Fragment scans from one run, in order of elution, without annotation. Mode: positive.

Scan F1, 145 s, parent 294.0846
97.005:7 114.066:49 161.033:4 190.120:7 191.124:6 233.126:100 234.129:70 262.106:5 276.242:4 294.084:5

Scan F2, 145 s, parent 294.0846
114.003:100 216.108:14 233.071:3 234.101:7 243.850:4 262.129:21 265.980:4 272.825:3 276.169:20 277.236:5

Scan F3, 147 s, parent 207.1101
109.080:20 121.138:22 135.092:21 147.032:22 149.996:21 163.021:45 164.148:33 165.156:31 175.107:100 189.115:94

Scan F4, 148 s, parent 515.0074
104.992:32 186.995:100 268.998:49

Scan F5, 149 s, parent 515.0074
268.932:4 350.942:10 432.366:10 432.977:100

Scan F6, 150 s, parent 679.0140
104.992:11 186.995:47 268.998:100 351.002:1

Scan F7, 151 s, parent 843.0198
432.951:1 514.930:22 596.980:6 677.234:1 678.908:100 760.877:39

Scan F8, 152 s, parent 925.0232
514.997:4 596.977:12 679.075:11 759.490:3 761.014:100 761.774:2 842.088:8 843.027:83

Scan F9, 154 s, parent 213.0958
101.115:8 113.036:24 149.077:8 153.160:56 170.185:10 181.115:13 184.090:22 185.210:16 195.101:100 196.036:19

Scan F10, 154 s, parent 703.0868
350.983:67 382.962:100 538.950:23 620.938:34

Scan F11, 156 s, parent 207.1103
107.025:27 132.942:35 140.105:23 142.892:28 149.106:27 165.167:48 175.098:43 177.090:21 179.172:31 189.217:100

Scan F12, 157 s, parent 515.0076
104.992:34 186.995:100 268.998:49

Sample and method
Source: Homo sapiens
Mass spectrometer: LTQ Velos ETD
Run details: material: cerebrospinal fluid; method: lipidomics LC-MS/MS positive mode; clinical group: reference population (no known metabolic disease)
Study: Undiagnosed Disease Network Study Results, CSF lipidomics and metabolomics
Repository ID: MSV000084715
